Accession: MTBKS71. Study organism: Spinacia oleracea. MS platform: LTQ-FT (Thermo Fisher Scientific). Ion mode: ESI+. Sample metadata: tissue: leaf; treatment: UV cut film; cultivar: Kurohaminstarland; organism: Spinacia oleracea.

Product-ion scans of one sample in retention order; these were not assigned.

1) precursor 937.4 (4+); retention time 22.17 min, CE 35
844.6|43; 879.7|51; 893.4|38; 901.3|46; 902.1|47; 908.8|61; 910.0|43; 916.9|59; 1134.9|36; 1135.7|36; 1161.7|41; 1167.6|49; 1175.6|36; 1184.5|38; 1188.4|37; 1197.7|46; 1200.1|100; 1205.6|48; 1210.4|37; 1211.3|66; 1216.3|42; 1217.3|35

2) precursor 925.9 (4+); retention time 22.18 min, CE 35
839.2|34; 889.6|39; 893.5|33; 897.0|32; 898.2|35; 901.8|31; 1117.5|27; 1118.5|37; 1120.9|40; 1147.5|29; 1148.4|29; 1149.9|33; 1166.7|36; 1171.3|34; 1174.0|39; 1185.3|46; 1186.0|79; 1191.7|28; 1196.5|100; 1197.4|69; 1202.5|47; 1205.6|28

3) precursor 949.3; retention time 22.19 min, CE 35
330.2|8; 332.0|49; 347.2|100; 359.2|16; 389.4|41; 416.0|11; 426.2|23; 479.1|53; 591.3|10; 610.2|9; 624.1|9; 625.1|12; 633.2|9; 640.8|15; 739.4|23; 781.7|21; 787.3|11; 872.5|10; 877.5|9; 889.6|8; 930.3|13; 931.3|15

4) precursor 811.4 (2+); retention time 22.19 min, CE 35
308.2|4; 666.0|23; 666.9|4; 680.0|65; 680.9|8; 722.6|18; 723.5|4; 727.6|6; 736.5|100; 737.4|17; 788.1|15; 788.9|4; 793.4|8; 994.4|5; 995.4|3; 1065.4|9; 1066.4|5; 1164.4|20; 1165.4|11; 1166.4|4; 1221.4|10; 1222.5|8

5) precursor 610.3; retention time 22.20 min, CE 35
174.1|4; 195.1|18; 224.2|3; 236.2|10; 365.2|15; 366.3|5; 368.2|11; 397.2|96; 398.2|24; 434.3|3; 436.1|14; 448.2|100; 449.3|24; 577.2|23; 578.3|8

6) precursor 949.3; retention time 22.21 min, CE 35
309.1|35; 332.2|14; 344.0|11; 346.4|17; 347.2|100; 358.9|27; 389.2|52; 425.2|13; 479.2|99; 508.8|10; 548.4|13; 567.3|12; 607.6|10; 687.0|15; 722.2|10; 739.4|9; 749.4|9; 773.4|15; 856.0|28; 911.8|25; 916.7|22; 931.4|15

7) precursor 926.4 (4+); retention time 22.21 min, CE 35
839.4|22; 893.1|44; 897.7|30; 908.9|28; 910.6|25; 1075.1|23; 1081.3|22; 1101.3|23; 1114.8|39; 1115.7|19; 1127.0|22; 1148.9|19; 1153.2|30; 1163.9|22; 1183.1|31; 1185.8|60; 1186.7|55; 1190.7|24; 1191.5|35; 1196.6|100; 1197.4|32; 1202.0|34

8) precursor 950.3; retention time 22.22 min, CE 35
347.1|33; 348.2|61; 390.3|19; 395.2|14; 417.9|23; 479.2|29; 508.6|22; 526.9|23; 541.6|19; 561.1|19; 593.4|57; 603.3|29; 626.3|19; 662.9|20; 721.6|34; 732.3|27; 740.8|29; 852.7|36; 869.0|46; 871.2|100; 918.0|28; 932.1|28

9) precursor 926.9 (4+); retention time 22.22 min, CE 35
839.1|61; 889.6|31; 893.8|50; 897.7|55; 898.4|38; 907.8|28; 1038.8|25; 1122.6|35; 1135.2|26; 1137.7|43; 1149.0|53; 1153.3|28; 1156.9|33; 1160.8|27; 1167.4|27; 1183.5|36; 1185.7|61; 1186.6|56; 1191.1|24; 1192.2|30; 1196.8|100; 1197.5|37

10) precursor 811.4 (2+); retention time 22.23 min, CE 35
308.2|4; 665.8|20; 666.6|17; 671.3|3; 680.1|69; 680.8|12; 722.6|21; 723.4|4; 727.6|5; 736.6|100; 737.5|19; 788.1|16; 793.1|6; 794.0|5; 994.5|5; 1065.3|8; 1066.4|6; 1164.5|15; 1165.4|16; 1166.5|5; 1221.5|11; 1222.6|12

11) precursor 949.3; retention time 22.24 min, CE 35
291.1|12; 309.2|16; 332.2|19; 345.2|13; 347.2|100; 359.5|11; 389.1|71; 431.3|10; 479.1|79; 513.2|13; 534.2|13; 551.6|17; 641.0|26; 722.5|13; 749.2|14; 781.0|51; 786.8|22; 802.8|18; 804.3|12; 816.3|16; 835.5|10; 930.2|24

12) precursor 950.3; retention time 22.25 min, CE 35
348.0|37; 368.2|41; 389.4|47; 390.2|31; 420.4|50; 435.9|34; 439.5|25; 479.2|75; 480.0|100; 498.3|29; 522.4|37; 547.0|26; 640.9|44; 642.3|30; 645.0|24; 665.1|59; 774.0|37; 827.3|37; 829.5|28; 918.3|47; 931.2|50; 932.6|53
